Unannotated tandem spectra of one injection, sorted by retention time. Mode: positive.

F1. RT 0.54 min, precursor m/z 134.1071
86.0962	466
87.1002	999
88.0803	34
88.1018	99
106.9906	35
132.1028	101

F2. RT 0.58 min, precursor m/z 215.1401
84.0846	178
101.9403	51
129.0998	73
135.0662	90
153.1361	59
182.0349	62
186.9289	65
191.9851	56
197.1127	71
197.9209	104
199.0508	73
199.0991	54
202.9223	65
215.1365	999

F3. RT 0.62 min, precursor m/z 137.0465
99.0428	54
121.0870	84
137.0471	999

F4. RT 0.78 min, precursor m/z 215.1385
116.0716	999
118.0847	49
133.9283	58
141.1039	81
158.0303	58
168.0677	65
173.9852	45
182.0349	74
193.0047	47
196.9706	72
215.1412	635

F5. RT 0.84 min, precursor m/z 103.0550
77.0373	52
84.9581	36
103.0544	999

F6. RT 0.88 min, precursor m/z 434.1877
129.0668	102
148.9733	94
151.0845	68
158.1023	85
160.9219	77
173.0621	105
232.1390	71
264.1278	79
274.9085	111
285.0283	71
290.0773	128
370.0168	108
375.0196	74
434.1926	999

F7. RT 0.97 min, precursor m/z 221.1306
116.0491	82
133.0697	130
174.1325	110
176.1346	103
180.9473	55
185.0811	130
193.1203	68
203.1171	404
204.0846	75
221.1303	999

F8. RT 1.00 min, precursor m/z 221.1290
95.0613	66
122.0657	74
149.1298	66
158.0922	66
168.0719	58
174.1292	58
178.1204	64
185.1093	151
189.0701	69
203.0018	64
203.1222	352
204.1181	69
212.9591	58
221.1290	999

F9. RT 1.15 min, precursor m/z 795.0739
174.0520	176
195.0970	70
297.8448	109
351.9490	100
367.4416	82
446.9472	85
506.6976	70
540.0340	97
567.1112	73
622.0326	115
629.9328	76
644.0109	999
645.0125	303
751.0914	76

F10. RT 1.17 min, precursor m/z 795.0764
174.0517	289
192.0691	55
281.9987	67
395.0674	62
478.6975	74
619.5443	57
619.9941	76
644.0081	999
645.0175	291
645.4658	79
657.1016	57
702.3547	65
705.9758	96
737.2272	79

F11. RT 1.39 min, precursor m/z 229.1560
114.9723	152
129.1016	179
136.9514	172
153.0065	138
163.9407	145
181.9483	358
191.0241	165
192.8656	193
204.9612	138
211.1093	110
229.1588	999

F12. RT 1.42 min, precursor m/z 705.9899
179.9962	89
274.8813	95
279.0864	85
434.9644	79
435.9872	82
532.9077	89
603.0916	66
623.0539	92
637.9745	66
644.0140	999
644.9960	114
645.0385	120
682.9034	111
705.9866	389

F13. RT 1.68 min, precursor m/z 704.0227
107.9673	81
138.9112	103
167.9385	75
187.0296	66
193.0267	91
394.8412	66
428.8536	81
437.9164	60
602.0230	60
622.0340	144
635.2596	103
644.0109	999
645.0212	175
685.9670	85

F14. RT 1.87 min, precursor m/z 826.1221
147.0691	65
188.0725	250
205.0970	196
206.1021	48
289.9462	65
331.9538	73
393.9730	89
457.1339	51
621.9534	101
622.0251	999
623.0289	96
626.2971	62
684.9930	50
809.9526	53

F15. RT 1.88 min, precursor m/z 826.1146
146.0629	150
160.0957	54
188.0685	259
205.0972	556
267.0394	54
475.9727	87
540.0083	89
576.6012	74
622.0259	999
623.0176	126
624.0360	56
627.0912	56
704.9842	56
768.9464	65

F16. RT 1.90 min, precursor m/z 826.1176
151.0230	46
188.0719	207
205.0994	272
206.1054	39
245.9318	36
311.9558	37
455.9926	55
475.9957	50
516.0755	37
540.0116	39
558.0023	50
622.0286	999
623.0322	83
734.7306	37

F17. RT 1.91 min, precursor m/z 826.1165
188.0720	103
205.0977	225
206.1071	98
249.0612	35
351.9688	36
393.9674	42
433.0608	38
475.9967	45
476.0660	35
478.0020	35
621.9711	59
622.0266	999
623.0328	206
644.0047	39

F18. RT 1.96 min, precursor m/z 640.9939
125.9937	431
235.0264	465
290.9252	465
299.1201	637
383.7744	637
473.1253	482
476.8202	603
478.7992	534
538.0129	482
567.9380	620
586.9935	551
602.0142	999
622.0327	482
630.0246	500

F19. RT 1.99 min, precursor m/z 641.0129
168.0044	319
205.1026	309
235.1484	258
246.0417	278
253.0437	330
306.9971	330
332.9804	288
374.1270	402
406.7619	268
427.1844	299
501.0676	330
517.9962	433
582.0165	309
602.0284	999

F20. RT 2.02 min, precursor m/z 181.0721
97.9707	70
122.0979	46
124.0499	102
129.9780	51
131.9689	39
135.0410	43
139.9854	51
141.9610	56
152.9884	43
155.9758	69
157.0292	47
159.9718	108
174.0638	57
181.0732	999

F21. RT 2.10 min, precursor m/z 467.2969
116.0710	148
170.0910	53
200.8360	71
211.8532	66
229.1540	999
230.1555	90
231.1662	120
239.1327	56
261.1330	103
302.6908	75
339.7000	92
378.0799	69
416.8472	56
424.2148	105

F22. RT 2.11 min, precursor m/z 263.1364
89.0599	20
133.0166	27
150.9839	23
159.0919	33
187.0840	20
193.0661	27
227.2564	24
235.0404	24
260.8802	24
261.1311	999
263.1359	345

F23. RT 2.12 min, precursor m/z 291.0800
133.0196	228
154.0871	97
159.0765	80
171.1110	77
195.0536	91
201.9999	77
221.0701	159
228.2138	142
231.0839	125
232.8838	74
248.1040	74
250.9415	83
289.0894	999
289.1924	94

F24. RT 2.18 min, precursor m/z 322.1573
86.0963	120
130.0903	83
134.0585	71
142.9820	58
163.0067	60
221.1054	81
241.9363	60
258.1234	92
275.1382	60
303.1417	999
304.1426	131
317.9385	58
320.1199	62
322.1617	417

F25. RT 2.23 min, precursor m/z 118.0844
85.9462	122
95.0168	81
118.0865	999

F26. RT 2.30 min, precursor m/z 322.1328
110.0740	75
145.8476	64
153.0070	59
173.0459	59
221.0859	66
234.9896	69
262.1364	144
263.1454	66
274.9996	69
303.1545	119
319.1392	75
320.0979	64
320.1390	999
322.1342	194

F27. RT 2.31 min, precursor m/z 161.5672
84.9585	108
104.0314	190
115.0511	99
116.0350	136
118.9703	113
119.0017	127
126.0431	796
137.9881	86
139.0516	999
139.9811	185
148.0587	502
149.0546	136
158.0461	172

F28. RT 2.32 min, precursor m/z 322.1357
115.0821	26
151.0847	29
162.0634	27
185.0652	34
207.0538	29
261.1361	38
262.1321	48
292.2349	24
305.1089	29
313.6699	23
319.1395	26
319.9728	27
320.1405	999
322.1327	153

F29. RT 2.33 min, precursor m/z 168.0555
100.9900	95
116.9668	121
125.9873	61
126.0433	92
131.0036	61
135.0511	75
139.0529	511
144.0041	104
148.0522	173
149.0583	64
150.0545	72
152.1091	75
155.0508	75
168.0565	999

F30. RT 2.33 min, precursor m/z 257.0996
99.1179	105
122.0674	128
127.0133	75
127.0348	88
143.1180	180
147.1119	92
207.0539	88
233.0323	75
235.0455	85
239.1471	75
240.1301	105
248.8852	72
251.0493	72
257.0998	999

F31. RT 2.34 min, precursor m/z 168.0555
89.0582	49
95.0250	52
125.9879	50
126.0493	70
134.9835	58
135.0489	194
138.0370	58
139.0541	146
143.9971	47
146.0464	78
147.0391	100
148.0597	238
163.0206	50
168.0551	999

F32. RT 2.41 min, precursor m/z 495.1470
136.0772	75
143.9872	78
181.0577	89
267.0833	73
282.9470	70
298.8553	92
352.1324	78
371.1039	89
375.1993	254
385.0392	98
415.1919	81
440.1708	73
477.2254	73
495.1493	999

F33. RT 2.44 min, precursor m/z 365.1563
231.0870	23
319.1358	44
347.1602	26
363.1638	999
365.1581	295

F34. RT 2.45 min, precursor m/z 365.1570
300.1366	21
305.1586	36
319.1430	21
363.1644	999
365.1584	972

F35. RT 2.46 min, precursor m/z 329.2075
87.0449	29
89.0600	999
90.0642	50
107.0705	22
133.0867	937
134.0885	78
177.1127	428
178.1192	44
195.1259	21
221.1369	75
239.1497	83
283.1758	47
327.2018	940
329.2050	42

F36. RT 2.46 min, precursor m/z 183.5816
96.9388	147
113.9664	222
126.0447	342
131.9763	138
139.0524	555
141.9578	271
148.0574	568
153.9686	164
159.9697	510
161.0638	999
162.0654	151
163.0259	231
163.0607	142
181.0402	266

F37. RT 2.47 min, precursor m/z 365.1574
305.1563	91
363.1630	999
365.1586	492

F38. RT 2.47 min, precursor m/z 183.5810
91.0167	64
125.9396	69
126.0459	249
128.0511	79
131.9741	82
135.0497	300
139.0515	336
142.9221	87
143.0024	90
145.0206	79
148.0588	272
152.1108	79
161.0653	999
163.0271	328

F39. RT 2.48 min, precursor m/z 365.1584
305.1579	94
363.1630	999
365.1588	204

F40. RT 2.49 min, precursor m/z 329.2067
89.0603	956
90.0639	55
133.0867	999
134.0910	88
177.1135	387
178.1168	67
195.1227	37
221.1389	68
239.1506	57
283.1778	112
284.1740	26
327.2018	973
329.2110	23

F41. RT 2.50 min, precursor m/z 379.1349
129.0650	62
134.0922	89
135.0848	66
145.0168	70
155.0833	60
169.1060	60
236.1295	70
259.0168	83
277.1046	109
306.1821	66
319.1350	195
320.1353	99
377.1400	999
379.1343	838

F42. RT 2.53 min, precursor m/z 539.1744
117.0927	43
125.0009	42
170.0426	42
188.0870	40
239.0879	57
271.1064	49
316.7858	51
319.0536	40
337.1320	44
356.6693	46
419.2284	213
437.2369	46
470.9090	57
539.1749	999

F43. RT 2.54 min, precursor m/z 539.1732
221.1291	51
243.1334	48
353.9076	60
363.0273	63
419.2278	78
420.2277	42
422.1895	42
425.2122	48
437.2293	138
446.8406	54
463.2545	49
523.2654	49
537.1956	43
539.1766	999

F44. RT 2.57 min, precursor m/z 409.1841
86.0955	32
319.1403	21
331.1145	23
363.1636	33
407.1884	999
409.1839	734

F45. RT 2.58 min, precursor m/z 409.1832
275.1111	19
319.1417	39
407.1895	804
409.1839	999

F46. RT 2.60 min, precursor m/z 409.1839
349.1827	84
407.1895	999
409.1836	589

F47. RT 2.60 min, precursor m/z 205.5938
84.1129	86
113.0391	77
126.0469	64
139.0530	268
141.0461	61
145.0172	154
148.0588	369
152.0580	70
161.0659	781
163.0286	351
181.0397	285
183.0788	999
189.0426	143
196.0685	66

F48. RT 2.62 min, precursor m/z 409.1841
349.1829	136
350.1887	21
407.1891	999
409.1851	192

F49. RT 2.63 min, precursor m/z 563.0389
152.9753	28
271.0320	55
273.0262	30
293.0138	999
294.0106	115
294.1101	30
295.0060	76
311.0287	51
335.9921	28
416.1103	33
481.2637	228
482.2711	39
540.9641	27
543.0561	29

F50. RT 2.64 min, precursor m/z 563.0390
156.0116	46
183.0634	26
217.0483	37
271.0356	33
293.0146	999
294.0173	109
295.0136	91
311.0279	63
312.0318	45
465.4720	33
481.2619	255
482.2648	50
483.2619	37
526.2633	26

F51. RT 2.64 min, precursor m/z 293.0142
84.0833	91
99.9846	79
148.0635	53
166.0617	60
198.1042	96
199.9640	67
204.9719	55
225.0460	72
232.1858	58
236.7782	113
261.1450	46
281.9009	70
293.0166	999

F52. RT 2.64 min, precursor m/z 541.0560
116.0289	52
156.0115	455
157.0181	31
158.0105	30
270.1428	28
271.0311	999
272.0360	103
273.0301	41
459.2690	45

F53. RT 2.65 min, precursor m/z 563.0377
101.0060	28
129.1004	31
264.1040	27
271.0339	60
293.0141	999
294.0159	188
295.0093	73
311.0187	48
345.0002	32
370.2031	33
481.2618	150
482.2356	32
506.1192	32
549.2722	64

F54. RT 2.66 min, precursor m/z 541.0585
92.0504	30
156.0117	505
200.1385	31
270.9922	64
271.0319	999
272.0351	184
273.0371	95
274.0430	29
293.0134	37
315.1293	30
398.1540	30
421.1684	33
501.2410	26
521.2133	33

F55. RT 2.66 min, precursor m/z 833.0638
231.1110	32
271.0215	43
293.0131	999
294.0107	164
295.0136	62
311.0231	99
340.1014	39
430.0120	37
442.9696	38
563.0322	105
564.0515	56
565.0358	37
602.0608	44
711.3066	38

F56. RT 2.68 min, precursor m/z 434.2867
89.0602	326
133.0867	390
134.0902	28
177.1126	195
178.1152	20
221.1392	71
265.1659	29
327.2019	32
371.2281	44
415.2541	999
416.2567	250
417.2593	53
432.2817	355
434.2882	23

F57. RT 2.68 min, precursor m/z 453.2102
175.1102	20
274.1624	20
359.0823	19
391.6796	20
397.6996	19
451.2137	902
453.2090	999

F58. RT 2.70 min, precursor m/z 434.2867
89.0603	304
133.0867	361
134.0896	25
177.1128	188
221.1387	74
265.1652	31
309.1920	20
327.2021	34
371.2281	33
415.2542	999
416.2578	248
417.2600	55
432.2808	318

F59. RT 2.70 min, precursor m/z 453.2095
393.2063	28
451.2152	898
453.2101	999

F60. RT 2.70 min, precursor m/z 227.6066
100.9906	75
126.0449	100
143.0045	69
145.0201	189
148.0568	160
161.0650	605
163.0292	153
174.0715	123
181.0397	105
183.0784	548
189.0426	180
205.0920	999
207.0558	395
225.0645	79

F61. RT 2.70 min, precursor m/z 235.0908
89.0604	142
93.0740	114
116.9651	114
147.0381	293
160.0452	393
161.0659	95
176.9864	92
177.9946	109
178.9974	128
192.9651	95
202.9987	134
204.0739	126
205.0181	137
235.0917	999

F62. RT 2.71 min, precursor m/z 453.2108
393.2117	104
394.2171	24
451.2150	999
453.2110	529

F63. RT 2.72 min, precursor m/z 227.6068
138.0893	83
139.0523	184
145.0186	313
148.0593	199
161.0639	348
163.0290	340
181.0371	182
183.0771	770
186.9642	124
189.0432	333
205.0900	999
207.0522	777
207.0877	108
214.0199	83

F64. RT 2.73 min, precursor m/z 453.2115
393.2101	109
394.2145	28
451.2152	999
453.2119	201

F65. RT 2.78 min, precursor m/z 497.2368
165.0720	15
229.0818	16
495.1685	21
495.2434	705
497.2375	999

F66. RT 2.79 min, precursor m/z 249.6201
139.0514	161
145.0150	151
161.0672	214
163.0292	234
174.0738	143
181.0423	122
183.0801	279
189.0430	296
205.0906	285
207.0547	583
208.0610	151
221.0643	112
227.1057	999
233.0697	292

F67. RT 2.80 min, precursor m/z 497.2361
437.2425	16
495.2425	783
497.2368	999

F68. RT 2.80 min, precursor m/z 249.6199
139.0554	131
145.0186	244
152.0591	137
161.0642	407
163.0287	233
181.0384	124
183.0762	354
189.0508	190
196.0835	152
205.0932	416
207.0552	505
225.0623	200
227.1060	999
233.0701	255

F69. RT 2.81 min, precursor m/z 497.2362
437.2361	60
438.2428	22
495.2412	999
497.2372	424

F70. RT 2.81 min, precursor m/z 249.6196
139.0540	142
145.0203	173
152.0594	124
161.0663	276
163.0290	252
174.0733	163
181.0394	152
183.0800	179
189.0425	188
196.0862	145
205.0940	259
207.0537	431
227.1056	999
233.0736	219

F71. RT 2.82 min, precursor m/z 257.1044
89.0610	318
132.9535	161
138.0350	318
138.0739	192
147.0384	777
160.0468	489
174.0705	338
183.0564	192
183.0795	166
203.0041	177
205.0147	212
207.0145	197
249.0443	177
257.1068	999

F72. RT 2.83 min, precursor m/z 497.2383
437.2370	122
438.2415	20
495.2412	999
497.2387	199

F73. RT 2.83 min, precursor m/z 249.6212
119.0479	127
133.0887	164
145.0208	164
161.0665	518
163.0293	263
164.0371	164
173.0691	136
181.0421	123
183.0810	316
196.0895	131
205.0905	999
207.0547	411
227.1064	563
235.0168	131

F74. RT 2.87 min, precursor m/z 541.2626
131.0763	13
158.9322	9
177.0541	11
229.1273	10
302.0592	10
320.0911	10
351.1815	11
407.1922	13
503.1921	10
507.1083	12
519.0203	10
538.9662	10
539.2692	413
541.2635	999

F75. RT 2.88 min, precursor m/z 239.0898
121.0657	69
122.0110	51
163.0256	54
164.0705	84
177.1121	105
193.0838	75
210.0431	81
239.0904	999

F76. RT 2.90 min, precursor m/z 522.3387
87.0451	28
89.0603	369
133.0867	410
134.0902	28
177.1128	207
221.1389	74
265.1657	44
309.1911	38
459.2808	29
503.3066	999
504.3105	238
505.3118	52
520.3333	910
522.3376	51

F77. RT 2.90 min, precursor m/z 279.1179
86.0958	634
89.0618	309
120.0824	999
138.0351	236
147.0381	605
160.0456	359
166.0860	173
168.0866	126
179.0029	142
205.0159	274
222.0174	139
233.1709	151
249.0403	249
279.1214	378

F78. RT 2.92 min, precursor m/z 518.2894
87.0451	34
89.0604	424
103.0394	31
131.0707	24
133.0868	459
134.0907	23
177.1127	215
221.1388	72
265.1652	27
309.1906	29
415.2524	23
459.2811	27
503.3065	999
504.3091	174

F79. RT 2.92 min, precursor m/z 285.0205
91.0577	80
92.0476	292
108.0462	248
130.0164	122
140.0303	80
156.0138	999
157.0182	86
158.0110	67
160.9157	80
161.0673	63
181.0443	61
198.0553	61
203.8804	69
285.0230	500

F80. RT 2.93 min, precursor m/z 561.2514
133.0887	103
181.1356	49
205.1059	51
207.1069	51
229.0954	49
290.9911	68
342.0846	67
375.1917	97
377.1570	52
386.0223	57
494.7743	52
503.3088	52
541.2533	55
561.2508	999

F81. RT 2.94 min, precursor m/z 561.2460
87.0458	59
89.0606	425
113.0601	28
131.0714	47
133.0860	399
134.0893	23
177.1114	147
239.1509	20
265.1684	33
283.1800	22
503.3111	24
547.3330	999
548.3382	97
561.2490	127

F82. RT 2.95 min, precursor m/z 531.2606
89.0606	477
103.0407	586
131.0701	207
133.0869	631
147.0672	129
177.1110	477
191.0906	148
235.1134	136
294.0204	102
327.2027	104
517.1613	100
517.2881	999
518.2819	134
528.2888	111

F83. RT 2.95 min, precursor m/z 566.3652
89.0603	243
133.0868	263
177.1129	129
221.1385	46
265.1640	27
547.3326	646
548.3362	166
549.3380	39
564.3588	999
566.3647	68

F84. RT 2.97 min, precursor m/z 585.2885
275.1107	17
583.2938	649
585.2891	999

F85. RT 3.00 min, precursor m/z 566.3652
87.0440	26
89.0604	341
133.0868	320
134.0906	26
177.1132	137
221.1390	33
265.1651	24
547.3330	618
548.3361	156
549.3395	39
564.3588	999
566.3651	53

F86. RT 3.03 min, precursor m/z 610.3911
87.0445	30
89.0603	286
133.0867	309
134.0902	23
177.1126	118
221.1388	28
309.1917	21
591.3595	446
592.3627	121
593.3672	32
608.3852	999
610.3907	77

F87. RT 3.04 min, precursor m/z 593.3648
87.0451	66
89.0601	649
131.0714	48
133.0868	735
175.0977	47
177.1128	413
178.1172	49
221.1384	150
265.1653	84
309.1913	64
353.2195	42
547.3330	48
591.3583	999
593.3635	51

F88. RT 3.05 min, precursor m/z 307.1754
89.0602	999
133.0857	546
144.0566	105
144.0764	803
155.1017	166
163.0143	128
166.0897	247
175.0545	100
177.1138	166
182.0704	93
188.1045	121
283.1699	96
305.1555	89
307.1725	135

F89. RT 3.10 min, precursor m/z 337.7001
89.0599	880
133.0872	747
144.0769	999
163.0310	387
166.0925	968
177.1129	503
188.1044	453
210.1142	242
232.1277	184
233.0753	184
240.1138	272
315.1602	289
329.1831	616
329.6856	246

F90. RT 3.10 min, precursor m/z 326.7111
89.0607	999
102.0700	129
133.0870	994
136.0764	293
144.0790	199
155.1012	294
164.0720	577
166.0893	165
177.1130	546
182.0816	614
188.1022	248
199.1284	218
221.1369	201
318.1990	205

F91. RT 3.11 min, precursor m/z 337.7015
89.0594	999
133.0868	600
134.0895	132
144.0782	525
166.0912	442
177.1122	289
188.1010	290
210.1132	214
218.1027	274
233.0711	169
251.0807	193
293.1457	135
315.1593	251
329.1897	257

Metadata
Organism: Homo sapiens
Acquired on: maXis impact HD
Preparation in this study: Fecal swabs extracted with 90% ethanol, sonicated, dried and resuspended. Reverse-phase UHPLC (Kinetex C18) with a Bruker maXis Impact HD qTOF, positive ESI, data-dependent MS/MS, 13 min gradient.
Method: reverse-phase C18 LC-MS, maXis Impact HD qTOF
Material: stool (fecal swab)
Extract: 90% ethanol-water
Title: American Gut Phase 1 - Metabolomics
